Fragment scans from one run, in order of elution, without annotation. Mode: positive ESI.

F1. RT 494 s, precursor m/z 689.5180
[
{686.5697, 1}
{689.5176, 100}
]

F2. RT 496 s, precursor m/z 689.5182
[
{686.5680, 1}
{689.5179, 100}
]

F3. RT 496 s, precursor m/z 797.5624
[
{99.0794, 50}
{101.0953, 58}
{115.0748, 37}
{117.0900, 100}
{159.1381, 35}
{175.1336, 89}
{179.1171, 44}
{186.1238, 56}
{208.1400, 35}
{215.1442, 65}
{233.1731, 52}
{244.1662, 65}
{266.1778, 41}
{273.1873, 61}
{295.2011, 41}
{302.2066, 58}
{324.2203, 31}
{331.2260, 31}
{360.2489, 42}
{375.2360, 37}
{389.2526, 45}
{433.2799, 46}
{447.2963, 72}
{491.3176, 49}
{505.3358, 56}
{549.3619, 46}
{563.3735, 61}
{607.3973, 46}
{621.4190, 53}
{665.4413, 53}
{679.4595, 33}
{723.4886, 55}
{738.5009, 30}
{794.0246, 42}
{794.5292, 36}
{795.5413, 46}
]

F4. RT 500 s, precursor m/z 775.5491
[
{81.0293, 12}
{99.0797, 35}
{101.0957, 30}
{115.0746, 36}
{117.0904, 64}
{157.1036, 25}
{157.1225, 29}
{175.1331, 66}
{186.1247, 86}
{215.1462, 93}
{233.1751, 41}
{244.1656, 100}
{270.7100, 12}
{273.1874, 88}
{291.2172, 12}
{302.2086, 54}
{302.7101, 17}
{331.2277, 33}
{360.2486, 23}
{387.2326, 12}
{389.2525, 56}
{447.2934, 57}
{448.2958, 15}
{503.3195, 17}
{505.3352, 55}
{506.3375, 17}
{561.3595, 19}
{563.3779, 55}
{564.3784, 14}
{621.4210, 54}
{622.4236, 14}
{679.4610, 39}
{680.4620, 15}
{735.4918, 13}
{737.5024, 36}
{738.5085, 13}
]

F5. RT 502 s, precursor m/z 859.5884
[
{87.0420, 1}
{99.0776, 1}
{101.0955, 1}
{108.0852, 1}
{117.0917, 1}
{157.1017, 1}
{157.1223, 1}
{175.1318, 3}
{176.1364, 1}
{201.1317, 1}
{204.1525, 1}
{233.1753, 2}
{244.1654, 1}
{262.1931, 1}
{273.1818, 1}
{291.2180, 2}
{389.2486, 1}
{425.3610, 2}
{429.3717, 13}
{430.3770, 5}
{431.3824, 1}
{433.2752, 1}
{447.2950, 1}
{505.3361, 1}
{563.3729, 1}
{607.3997, 1}
{621.4296, 1}
{651.4296, 1}
{679.4608, 1}
{735.4908, 1}
{767.5156, 1}
{825.5460, 1}
{856.5824, 1}
{857.1105, 11}
{857.6144, 13}
{859.5883, 100}
]

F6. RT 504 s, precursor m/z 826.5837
[
{99.0796, 42}
{101.0953, 56}
{115.0749, 39}
{117.0902, 100}
{157.1215, 51}
{175.1335, 80}
{186.1231, 58}
{215.1434, 60}
{233.1763, 54}
{237.1578, 61}
{244.1655, 85}
{266.1782, 36}
{273.1880, 97}
{295.2017, 37}
{302.2075, 49}
{302.7109, 38}
{331.2295, 49}
{375.2342, 31}
{389.2485, 40}
{425.3601, 48}
{433.2795, 33}
{447.2935, 79}
{448.2963, 31}
{491.3161, 31}
{505.3329, 67}
{563.3738, 60}
{607.4031, 32}
{621.4141, 63}
{665.4443, 37}
{679.4583, 52}
{723.4890, 34}
{737.5051, 53}
{781.5342, 31}
{822.5609, 43}
{823.0552, 54}
{823.5646, 51}
]

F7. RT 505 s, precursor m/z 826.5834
[
{81.0292, 35}
{99.0781, 43}
{101.0950, 46}
{115.0735, 33}
{117.0901, 100}
{157.1061, 36}
{157.1214, 51}
{175.1336, 76}
{179.1153, 37}
{186.1250, 43}
{208.1393, 53}
{215.1460, 93}
{233.1723, 56}
{237.1580, 47}
{244.1660, 89}
{266.1791, 43}
{273.1873, 88}
{295.2000, 44}
{302.2066, 55}
{331.2263, 52}
{389.2533, 32}
{433.2747, 33}
{447.2927, 54}
{491.3156, 35}
{505.3341, 56}
{563.3766, 58}
{607.4044, 38}
{621.4191, 40}
{622.4189, 36}
{665.4470, 37}
{679.4550, 42}
{723.4859, 36}
{737.5023, 38}
{781.5308, 43}
{823.0565, 36}
{823.5507, 42}
]

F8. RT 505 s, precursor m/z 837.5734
[
{87.0428, 1}
{99.0800, 1}
{101.0949, 2}
{108.0857, 1}
{115.0742, 1}
{117.0910, 3}
{157.1212, 1}
{166.1320, 1}
{175.1325, 2}
{204.1537, 1}
{215.1467, 1}
{233.1747, 2}
{244.1680, 1}
{262.1982, 1}
{266.1809, 1}
{273.1872, 1}
{291.2190, 1}
{302.2054, 1}
{324.2182, 1}
{331.2317, 1}
{389.2522, 1}
{447.2952, 1}
{505.3354, 1}
{563.3802, 1}
{607.3984, 1}
{621.4217, 1}
{679.4550, 1}
{781.5343, 1}
{795.5491, 1}
{826.5808, 1}
{827.0837, 1}
{833.5793, 1}
{834.5789, 1}
{835.0978, 9}
{835.5990, 13}
{837.5749, 100}
]

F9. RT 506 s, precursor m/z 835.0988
[
{99.0797, 10}
{101.0956, 12}
{115.0749, 12}
{117.0903, 22}
{157.1203, 9}
{175.1313, 14}
{215.1441, 14}
{233.1746, 13}
{262.1953, 13}
{273.1815, 14}
{291.2162, 12}
{302.2095, 8}
{313.2020, 9}
{317.1966, 8}
{389.2565, 9}
{433.2788, 9}
{447.2944, 16}
{491.3146, 11}
{505.3379, 15}
{549.3642, 18}
{563.3744, 12}
{605.3898, 8}
{607.3998, 12}
{621.4147, 18}
{663.4261, 7}
{665.4459, 15}
{679.4614, 14}
{723.4786, 7}
{737.5195, 13}
{781.5329, 7}
{827.0977, 10}
{827.5925, 10}
{831.5613, 15}
{833.1099, 11}
{833.5682, 16}
{835.0947, 100}
]

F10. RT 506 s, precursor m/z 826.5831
[
{87.0437, 25}
{99.0799, 39}
{101.0948, 49}
{115.0749, 31}
{117.0896, 91}
{157.1197, 29}
{175.1332, 100}
{184.0730, 30}
{186.1250, 64}
{208.1383, 30}
{215.1433, 81}
{233.1751, 49}
{237.1595, 36}
{244.1649, 69}
{266.1789, 38}
{273.1884, 73}
{295.2006, 32}
{302.2063, 44}
{324.2189, 28}
{331.2280, 42}
{389.2531, 43}
{433.2775, 25}
{447.2950, 65}
{491.3177, 45}
{505.3376, 79}
{549.3614, 44}
{563.3758, 47}
{607.4002, 40}
{621.4210, 45}
{665.4450, 44}
{679.4578, 44}
{723.4904, 35}
{737.5001, 30}
{781.5355, 36}
{822.5451, 29}
{823.0525, 58}
]

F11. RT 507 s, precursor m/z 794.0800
[
{87.0427, 28}
{99.0793, 34}
{101.0947, 22}
{108.0852, 49}
{115.0747, 38}
{116.0773, 8}
{117.0909, 70}
{137.1051, 44}
{157.1217, 36}
{159.1361, 18}
{166.1281, 35}
{175.1347, 100}
{176.1379, 8}
{195.1489, 23}
{204.1537, 52}
{224.1696, 11}
{233.1759, 100}
{251.1828, 7}
{262.1960, 64}
{289.2024, 9}
{291.2172, 47}
{291.7198, 13}
{300.2208, 6}
{320.2382, 15}
{347.2391, 8}
{349.2576, 15}
{349.7609, 8}
{367.2696, 7}
{407.3011, 12}
{425.3089, 11}
{465.3512, 6}
{483.3534, 7}
{541.4006, 9}
{790.5044, 7}
{791.5718, 24}
{792.5696, 11}
]

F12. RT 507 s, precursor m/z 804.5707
[
{81.0291, 22}
{87.0424, 18}
{99.0788, 28}
{101.0954, 33}
{115.0744, 31}
{117.0911, 91}
{157.1241, 33}
{175.1332, 66}
{186.1257, 71}
{215.1459, 100}
{233.1762, 32}
{244.1662, 94}
{273.1882, 79}
{291.2156, 22}
{302.2080, 62}
{302.7099, 22}
{331.2265, 48}
{331.7305, 19}
{360.2518, 28}
{389.2572, 54}
{445.2780, 17}
{447.2957, 67}
{448.2948, 20}
{505.3331, 78}
{506.3376, 23}
{561.3657, 21}
{563.3786, 67}
{564.3804, 27}
{621.4156, 53}
{622.4224, 24}
{679.4592, 62}
{680.4615, 23}
{737.5030, 50}
{738.5048, 22}
{795.5422, 28}
{796.5443, 26}
]

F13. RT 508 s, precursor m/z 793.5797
[
{87.0427, 19}
{99.0792, 35}
{101.0949, 32}
{108.0848, 46}
{115.0743, 28}
{117.0904, 80}
{137.1062, 34}
{157.1217, 29}
{159.1375, 9}
{166.1287, 48}
{175.1329, 100}
{176.1384, 13}
{195.1490, 29}
{204.1551, 60}
{215.1626, 11}
{224.1668, 14}
{231.1599, 7}
{233.1760, 100}
{234.1770, 12}
{262.1959, 59}
{273.2076, 7}
{291.2175, 48}
{291.7208, 9}
{292.2249, 8}
{309.2253, 9}
{320.2399, 31}
{349.2584, 33}
{367.2670, 13}
{407.2996, 13}
{425.3117, 10}
{483.3544, 15}
{484.3631, 7}
{541.3851, 8}
{599.4403, 8}
{791.5443, 12}
{791.5789, 14}
]

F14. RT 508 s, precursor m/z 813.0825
[
{87.0425, 10}
{99.0781, 15}
{101.0947, 18}
{108.0849, 13}
{115.0739, 15}
{117.0906, 39}
{137.1049, 10}
{157.1217, 14}
{166.1289, 9}
{175.1330, 39}
{184.0737, 45}
{186.1241, 13}
{204.1523, 14}
{215.1457, 13}
{233.1744, 40}
{244.1672, 19}
{262.1959, 13}
{273.1859, 16}
{291.2176, 12}
{302.2088, 20}
{331.2285, 13}
{389.2567, 14}
{447.2942, 22}
{505.3366, 13}
{563.3764, 22}
{564.3817, 9}
{621.4153, 21}
{679.4631, 21}
{737.5018, 11}
{795.5428, 11}
{804.5688, 14}
{805.0729, 10}
{805.5734, 11}
{809.5618, 10}
{811.1128, 10}
{813.0854, 100}
]

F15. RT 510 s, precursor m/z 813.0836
[
{87.0425, 4}
{99.0797, 7}
{101.0957, 7}
{115.0732, 9}
{117.0893, 14}
{157.1064, 5}
{157.1218, 9}
{159.1388, 5}
{175.1330, 16}
{184.0724, 16}
{186.1261, 7}
{215.1470, 7}
{233.1749, 14}
{244.1663, 13}
{273.1853, 12}
{291.2165, 4}
{302.2066, 8}
{302.7106, 6}
{331.2274, 10}
{389.2559, 14}
{447.2974, 13}
{505.3345, 12}
{506.3361, 5}
{563.3753, 14}
{621.4182, 18}
{622.4181, 5}
{677.4479, 5}
{679.4579, 12}
{737.5002, 8}
{738.5051, 5}
{795.5463, 8}
{804.5766, 7}
{805.0686, 7}
{810.6036, 10}
{811.1061, 6}
{813.0823, 100}
]

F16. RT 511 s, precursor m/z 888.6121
[
{87.0416, 1}
{99.0787, 1}
{101.0955, 1}
{115.0750, 1}
{117.0903, 4}
{157.1201, 2}
{159.1418, 1}
{166.1286, 2}
{175.1335, 4}
{212.1530, 1}
{215.1461, 1}
{224.1730, 1}
{233.1761, 4}
{237.1584, 1}
{244.1702, 1}
{262.1960, 2}
{291.2161, 2}
{302.2102, 1}
{389.2467, 1}
{447.2921, 1}
{477.3067, 1}
{505.3342, 1}
{563.3788, 2}
{621.4175, 1}
{665.4540, 1}
{679.4587, 1}
{709.4785, 1}
{816.0610, 1}
{877.6292, 1}
{878.1202, 1}
{884.6393, 1}
{885.1176, 1}
{885.6135, 2}
{886.1295, 12}
{886.6320, 13}
{888.6097, 100}
]

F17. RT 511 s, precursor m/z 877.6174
[
{99.0785, 41}
{101.0956, 25}
{115.0730, 46}
{117.0895, 100}
{157.1222, 50}
{175.1335, 81}
{215.1441, 42}
{233.1751, 44}
{244.1668, 51}
{273.1859, 44}
{302.2082, 29}
{331.2245, 28}
{361.2223, 31}
{389.2549, 23}
{419.2636, 23}
{447.2943, 46}
{505.3333, 37}
{535.3513, 27}
{549.3526, 23}
{563.3748, 40}
{593.3802, 23}
{608.4067, 24}
{621.4183, 34}
{651.4279, 31}
{679.4633, 31}
{709.4702, 31}
{723.4782, 24}
{767.5220, 31}
{825.5548, 31}
{873.5815, 48}
{874.0876, 84}
{874.5945, 53}
{875.0887, 24}
{875.5914, 22}
{875.6312, 22}
{877.6250, 25}
]

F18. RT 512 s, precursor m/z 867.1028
[
{87.0431, 2}
{99.0792, 2}
{101.0937, 2}
{108.0859, 2}
{115.0760, 2}
{117.0906, 8}
{118.0919, 1}
{157.1213, 3}
{159.1379, 2}
{166.1290, 2}
{175.1319, 9}
{176.1381, 1}
{204.1542, 2}
{219.1584, 2}
{233.1758, 8}
{248.1773, 2}
{262.2000, 2}
{273.1834, 1}
{291.2191, 4}
{302.2083, 1}
{320.2405, 1}
{349.2592, 2}
{367.2733, 1}
{389.2487, 2}
{505.3372, 3}
{563.3812, 2}
{621.4202, 2}
{814.5587, 1}
{855.6057, 1}
{863.6462, 4}
{864.1212, 9}
{864.5476, 1}
{864.6190, 14}
{865.1184, 5}
{865.6014, 5}
{867.0963, 100}
]

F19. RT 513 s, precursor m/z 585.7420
[
{81.0297, 27}
{87.0421, 24}
{89.0580, 22}
{99.0796, 37}
{108.0846, 100}
{115.0738, 31}
{117.0902, 95}
{137.1061, 54}
{157.1027, 16}
{157.1222, 19}
{166.1281, 57}
{175.1321, 90}
{177.1214, 23}
{186.1251, 38}
{195.1507, 24}
{195.8051, 24}
{206.1402, 18}
{215.1499, 48}
{233.1755, 24}
{235.1581, 20}
{243.1588, 14}
{244.1673, 27}
{264.1791, 17}
{273.1859, 24}
{291.2175, 23}
{295.2030, 17}
{361.2219, 17}
{389.2568, 29}
{419.2515, 14}
{433.2757, 29}
{447.3011, 22}
{477.2993, 16}
{503.3131, 15}
{505.3409, 25}
{563.3815, 16}
{583.4553, 15}
]

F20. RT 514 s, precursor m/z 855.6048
[
{81.0291, 29}
{99.0779, 58}
{101.0958, 51}
{115.0740, 45}
{117.0898, 92}
{157.1213, 55}
{175.1339, 59}
{208.1403, 33}
{215.1470, 38}
{233.1739, 56}
{237.1587, 49}
{244.1659, 63}
{273.1896, 81}
{295.1994, 45}
{302.2090, 53}
{324.2205, 31}
{331.2294, 48}
{389.2516, 36}
{433.2762, 33}
{447.2944, 59}
{491.3202, 33}
{505.3331, 93}
{563.3737, 51}
{621.4200, 100}
{665.4525, 40}
{679.4636, 54}
{723.4889, 39}
{737.5040, 41}
{781.5329, 34}
{795.5444, 29}
{839.5724, 37}
{851.5694, 54}
{852.0776, 74}
{852.5740, 58}
{853.0863, 30}
{853.5812, 32}
]

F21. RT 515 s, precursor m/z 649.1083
[
{81.0289, 6}
{87.0383, 3}
{99.0753, 4}
{101.0962, 5}
{108.0844, 9}
{115.0755, 5}
{117.0913, 22}
{118.0911, 3}
{133.0868, 4}
{137.1086, 12}
{157.1035, 5}
{157.1211, 6}
{166.1302, 4}
{175.1336, 12}
{186.1246, 4}
{195.1474, 8}
{206.1410, 3}
{215.1469, 7}
{226.1662, 3}
{233.1751, 12}
{244.1645, 3}
{253.1607, 5}
{273.1918, 4}
{291.2271, 3}
{389.2508, 5}
{447.2845, 3}
{493.2920, 3}
{505.3449, 4}
{563.3644, 3}
{565.3528, 3}
{621.4078, 3}
{646.4391, 3}
{647.1112, 5}
{647.4414, 5}
{647.4811, 5}
{649.1003, 100}
]

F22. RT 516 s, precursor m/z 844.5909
[
{87.0441, 3}
{99.0792, 5}
{101.0950, 5}
{108.0848, 3}
{115.0746, 6}
{117.0897, 11}
{137.1059, 3}
{157.1229, 4}
{159.1360, 2}
{166.1275, 3}
{168.1257, 2}
{175.1335, 11}
{176.1327, 1}
{197.1482, 2}
{204.1546, 3}
{215.1606, 1}
{226.1681, 3}
{233.1763, 10}
{255.1878, 2}
{262.1960, 5}
{273.1875, 1}
{291.2180, 4}
{320.2408, 2}
{331.2260, 1}
{349.2593, 3}
{407.3035, 1}
{447.2924, 2}
{541.3906, 1}
{563.3754, 2}
{621.4124, 2}
{679.4592, 2}
{680.4692, 2}
{737.5093, 3}
{842.1054, 10}
{842.6060, 11}
{844.5826, 100}
]

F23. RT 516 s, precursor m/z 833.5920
[
{81.0301, 22}
{99.0798, 29}
{101.0954, 41}
{115.0742, 22}
{117.0897, 100}
{157.1223, 52}
{175.1341, 50}
{186.1245, 74}
{215.1456, 52}
{233.1752, 46}
{244.1647, 70}
{264.1859, 19}
{273.1877, 95}
{291.2152, 25}
{302.2074, 85}
{302.7068, 21}
{331.2292, 38}
{331.7317, 17}
{360.2502, 20}
{389.2505, 54}
{447.2950, 44}
{448.2975, 22}
{505.3330, 50}
{506.3376, 25}
{561.3624, 19}
{563.3826, 65}
{564.3772, 25}
{621.4189, 46}
{622.4173, 23}
{679.4584, 36}
{680.4598, 17}
{737.5001, 41}
{795.5420, 29}
{829.5549, 16}
{831.5686, 20}
{833.5869, 24}
]

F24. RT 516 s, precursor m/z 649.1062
[
{89.0570, 3}
{99.0795, 8}
{101.0927, 3}
{108.0845, 8}
{115.0759, 7}
{117.0901, 7}
{133.0853, 4}
{137.1044, 3}
{186.1235, 5}
{204.1583, 3}
{215.1489, 3}
{233.1778, 4}
{247.8316, 3}
{253.1893, 3}
{262.1927, 4}
{273.1851, 4}
{311.2075, 4}
{377.2165, 3}
{389.2581, 3}
{391.2444, 5}
{491.3187, 2}
{493.2929, 4}
{505.3339, 5}
{563.3761, 3}
{609.3928, 4}
{621.4174, 2}
{623.4066, 2}
{646.5050, 4}
{647.1031, 5}
{647.4371, 7}
{647.4854, 9}
{649.1014, 100}
]

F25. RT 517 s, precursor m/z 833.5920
[
{81.0298, 24}
{87.0431, 23}
{99.0787, 47}
{101.0949, 31}
{115.0749, 24}
{117.0905, 61}
{157.1056, 21}
{157.1219, 33}
{159.1370, 23}
{175.1338, 62}
{186.1249, 73}
{206.1408, 18}
{215.1466, 91}
{233.1764, 50}
{235.1625, 23}
{244.1671, 81}
{273.1877, 100}
{291.2153, 17}
{302.2074, 65}
{302.7088, 31}
{331.2287, 39}
{331.7321, 26}
{360.2524, 22}
{389.2552, 42}
{447.2938, 53}
{448.2957, 17}
{505.3362, 51}
{563.3768, 45}
{619.4064, 17}
{621.4193, 45}
{679.4573, 45}
{680.4623, 19}
{737.5042, 39}
{738.5045, 24}
{795.5458, 27}
{830.0638, 23}
]

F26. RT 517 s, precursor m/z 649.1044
[
{81.0307, 4}
{87.0413, 4}
{89.0562, 2}
{99.0787, 4}
{101.0963, 4}
{108.0850, 6}
{115.0736, 3}
{117.0896, 8}
{137.1085, 2}
{157.1212, 3}
{175.1312, 3}
{186.1191, 2}
{195.1491, 2}
{195.8045, 3}
{215.1512, 4}
{233.1742, 4}
{264.2755, 3}
{267.1753, 2}
{267.8332, 2}
{273.1847, 2}
{317.1927, 2}
{331.1834, 2}
{389.2507, 4}
{391.2230, 2}
{410.2549, 2}
{447.2941, 3}
{493.2939, 3}
{505.3337, 3}
{621.4175, 3}
{645.4884, 4}
{646.4661, 2}
{647.4491, 8}
{647.4890, 5}
{649.1011, 100}
]

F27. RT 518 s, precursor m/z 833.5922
[
{81.0285, 15}
{99.0800, 35}
{101.0954, 34}
{115.0744, 29}
{117.0903, 82}
{157.1047, 26}
{157.1210, 23}
{159.1380, 18}
{175.1334, 80}
{186.1241, 91}
{215.1455, 100}
{233.1764, 42}
{244.1664, 93}
{273.1875, 95}
{291.2196, 21}
{302.2077, 71}
{302.7106, 25}
{313.2011, 17}
{331.2286, 50}
{331.7312, 21}
{360.2498, 24}
{389.2530, 36}
{389.7725, 15}
{447.2945, 55}
{505.3354, 58}
{506.3416, 16}
{563.3761, 52}
{564.3817, 15}
{619.4023, 18}
{621.4189, 49}
{622.4233, 16}
{679.4614, 52}
{737.5007, 41}
{738.5076, 16}
{795.5442, 31}
{796.5470, 18}
]

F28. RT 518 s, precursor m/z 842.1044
[
{87.0431, 14}
{99.0789, 23}
{101.0951, 16}
{108.0841, 10}
{115.0744, 25}
{117.0904, 51}
{137.1053, 12}
{157.1228, 15}
{159.1377, 11}
{166.1275, 11}
{175.1331, 38}
{233.1733, 40}
{262.1973, 16}
{273.1877, 18}
{284.2112, 13}
{291.2159, 19}
{302.2101, 13}
{313.2019, 10}
{331.2220, 11}
{360.2508, 13}
{389.2555, 20}
{447.2935, 21}
{505.3327, 26}
{563.3780, 32}
{564.3748, 13}
{621.4179, 35}
{622.4312, 12}
{679.4626, 30}
{680.4601, 14}
{737.5059, 27}
{738.5127, 13}
{795.5459, 18}
{796.5475, 10}
{833.5866, 11}
{834.0879, 12}
{842.1044, 100}
]

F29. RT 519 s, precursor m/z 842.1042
[
{99.0800, 12}
{101.0950, 8}
{108.0854, 8}
{115.0753, 11}
{117.0900, 25}
{157.1202, 12}
{159.1359, 6}
{175.1335, 25}
{233.1755, 21}
{244.1651, 13}
{273.1899, 11}
{291.2186, 10}
{302.2093, 10}
{313.1997, 7}
{331.2235, 9}
{371.2399, 5}
{389.2567, 14}
{447.2931, 14}
{505.3322, 20}
{563.3791, 28}
{621.4193, 21}
{622.4213, 8}
{679.4600, 23}
{680.4600, 6}
{737.5056, 12}
{738.5068, 10}
{795.5471, 17}
{796.5483, 5}
{833.5955, 8}
{834.0865, 7}
{834.5866, 5}
{838.0850, 6}
{838.5727, 5}
{839.6251, 7}
{840.1283, 6}
{842.1031, 100}
]

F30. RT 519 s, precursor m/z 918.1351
[
{87.0422, 2}
{99.0776, 2}
{101.0952, 2}
{108.0852, 1}
{115.0704, 1}
{117.0901, 3}
{137.1055, 1}
{159.1390, 1}
{166.1288, 1}
{175.1306, 3}
{204.1526, 2}
{233.1739, 2}
{262.1978, 1}
{291.2145, 4}
{324.2190, 1}
{331.2020, 1}
{361.2166, 1}
{378.2774, 1}
{407.2988, 1}
{563.3791, 1}
{621.4232, 1}
{677.9756, 1}
{679.4553, 2}
{767.5236, 1}
{790.0048, 1}
{795.5463, 1}
{844.5803, 4}
{845.0813, 4}
{845.5906, 1}
{846.0900, 1}
{883.5895, 1}
{915.1548, 7}
{915.6538, 4}
{916.1639, 6}
{916.6309, 7}
{918.1323, 100}
]
